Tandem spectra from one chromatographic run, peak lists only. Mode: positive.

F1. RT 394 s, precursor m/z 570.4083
strong (>30%): 567.3643 135.1201 568.3837 550.7279 284.2060 567.3113 512.3063 269.1409 433.0179 189.1607 109.0981 376.2592 567.4346 567.8396

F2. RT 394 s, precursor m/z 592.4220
strong (>30%): 553.3471 311.2531 589.3720 551.3364 590.4045 267.1611 265.1367 589.4565 552.3331 213.1136 321.2422 574.3370 413.3840 435.3282

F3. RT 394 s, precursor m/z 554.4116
strong (>30%): 302.2084 551.3436 552.3563 537.3806 125.0927 347.2591 365.3012 227.1246 223.0891 181.0902 487.3363 524.3853 149.1362 261.1465

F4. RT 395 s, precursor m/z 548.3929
strong (>30%): 545.3469 546.3455 545.3893 391.2881 233.1138 261.1099 345.1979 219.1300
medium (5-30%): 334.1998 109.1042 96.0907 191.1115 177.1118 335.2065

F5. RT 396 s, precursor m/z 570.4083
strong (>30%): 567.3699 568.3603 319.2208 153.0915 227.1210 239.1580 526.8498 287.2145 415.2860 123.0794 361.2606 157.0037 205.1597 253.1209

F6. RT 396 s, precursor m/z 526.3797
strong (>30%): 524.3621 523.3508 329.2081 313.2750 483.3787 352.8924 191.1764 413.2599 102.0673 97.0992 267.1353 197.1224 368.8289 511.3600

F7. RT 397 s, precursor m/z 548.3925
strong (>30%): 545.3408 546.3418 529.3772 545.4069 223.1265 261.1049
medium (5-30%): 133.0982 227.1333 275.2234 439.2849 366.7047 276.1776 373.2299 283.1591

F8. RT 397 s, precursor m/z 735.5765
strong (>30%): 733.4494 561.3833 147.1170 547.3663 563.3724 154.0896 469.3276 308.1713 163.1084 173.1722 732.4310 363.1831 91.0551 147.0817

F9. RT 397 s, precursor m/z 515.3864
strong (>30%): 513.3529
medium (5-30%): 355.2347 513.4127 329.2646 473.3121 363.1907 291.1913 221.1188 397.2665 169.0837 345.2722 219.0946 105.0628 94.0721

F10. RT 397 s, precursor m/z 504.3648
strong (>30%): 501.3177 501.3637 233.1156 199.0311 431.0755 502.3260 321.0839 155.0686 340.1735 502.3454 244.1161
medium (5-30%): 417.3024 261.1340 261.1852

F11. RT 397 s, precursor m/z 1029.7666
strong (>30%): 731.4014 109.1021 673.4141 106.8642 1027.6765 615.4318 315.6870 1026.6759 492.7644 334.6834 697.4579 321.0803 181.0823 373.2703

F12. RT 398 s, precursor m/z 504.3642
strong (>30%): 273.1823 501.3546 502.3165
medium (5-30%): 293.2084 501.3840 502.3555 321.2477 294.2140 150.0581 501.3117 233.1158 285.1757 458.3254 237.1110

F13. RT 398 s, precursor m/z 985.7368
strong (>30%): 983.5881 982.6091 983.6346 675.3866 510.3639 493.2986 741.5034 615.4112 633.4391 401.2334 489.3140 405.2486 480.2857 295.6774

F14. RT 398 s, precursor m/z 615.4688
strong (>30%): 613.4039 317.1708 612.4139 613.3412 184.0809 147.1161 245.1642 345.1964
medium (5-30%): 95.0894 187.1423 531.3848 263.2008 569.4200 169.1062

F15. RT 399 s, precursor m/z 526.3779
strong (>30%): 273.1818 109.1020 523.3624 387.2441 273.2212 285.2552 524.3204 325.1767 189.1626 523.3227 287.2312 321.2458 106.9771 243.1693

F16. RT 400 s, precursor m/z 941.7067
strong (>30%): 939.6055 541.2259 939.6187 184.0800 938.6335 529.2965 457.3383 939.5807 516.9980 171.1032 633.3890 531.3785 184.1078 361.1470

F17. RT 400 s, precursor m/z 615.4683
strong (>30%): 613.4124 333.2141 109.0979 279.1830 317.1843 597.4109 273.1762 250.1587 612.3895 161.1569 229.1563 222.9911 223.1099 457.3000

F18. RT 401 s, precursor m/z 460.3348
strong (>30%): 441.3244 231.1210 458.2986 173.1303 209.1925 151.1318 144.0920 131.0528 356.3523 97.0991 265.1303 457.3353 111.0800 375.2070

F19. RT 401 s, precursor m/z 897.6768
strong (>30%): 893.6105 121.0963 171.1162 360.1727 184.0695 408.2875 100.0825 275.1672 345.2277 304.1940 480.3336 690.5142 376.3155 493.3162

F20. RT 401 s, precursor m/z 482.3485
strong (>30%): 479.3331 423.3155 480.3343 285.2431 277.1367 107.9234 149.1338 109.0252 339.2315 165.1268 171.1125 257.1610 164.9914 357.3252

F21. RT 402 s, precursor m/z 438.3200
strong (>30%): 285.2496 234.1228 435.2963 105.0669 436.3087 227.0959 90.0842 426.4800 153.0422 158.1094 177.1165 259.1708 199.1601 332.2539

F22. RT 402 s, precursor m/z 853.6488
strong (>30%): 851.5423 513.3333 483.3019 851.5948 121.1073 481.2625 173.1303 465.2953 497.2993 851.7069 615.4241 851.3736 155.1082 445.2792

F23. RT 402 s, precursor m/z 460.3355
strong (>30%): 458.3051 457.3425 153.0922 457.3086 443.3489 231.1202 297.2182 242.1038 173.0492 284.1357 148.0842 193.1666 365.3274 143.0819

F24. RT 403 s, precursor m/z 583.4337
strong (>30%): 581.3596 581.4050 581.4628 269.0913 339.1949 239.1794 580.3884 580.4323 418.3185 355.2796 525.3969 461.3189 261.1176 541.2538

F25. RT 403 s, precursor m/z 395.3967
strong (>30%): 145.1024 117.0702 157.1007 105.0703 147.1170 131.0860 159.1177 143.0858 119.0864
medium (5-30%): 129.0703 133.1002 130.0745 187.1468 199.1461

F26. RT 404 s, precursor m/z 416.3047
strong (>30%): 95.0817 170.1163 295.1888 235.1708 414.3141 123.1165 413.2609 173.1290 257.1293 287.1995 257.2760 97.1070 125.0696 183.0895

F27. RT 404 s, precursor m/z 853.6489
strong (>30%): 851.5698 667.4843 850.5390 235.2501 849.5171 679.4425 467.3034 433.2997 267.1841 838.5105 315.2103 413.2502 441.3171 515.3539

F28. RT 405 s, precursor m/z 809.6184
strong (>30%): 184.0726 251.1507 807.5368 184.0980
medium (5-30%): 465.3359 806.5690 481.3371 153.1113 763.9268 132.0291 806.5336 265.0950 149.1299 277.1139

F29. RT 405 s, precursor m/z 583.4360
strong (>30%): 581.3737 227.1297 415.2538 355.2650 581.4631 107.0823
medium (5-30%): 135.0885 565.6355 197.0865 201.1493 319.1487 121.1030 580.3349 244.1256

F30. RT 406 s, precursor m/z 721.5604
strong (>30%): 719.4628 465.3288 401.2251 349.2048 409.3069 717.4661 184.0729 125.0985 701.4580 533.3384

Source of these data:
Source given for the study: LapTop
MS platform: maXis
Study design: 47 runs from 96-well plate positions, measured on a maXis instrument.
Study: LapTop v2
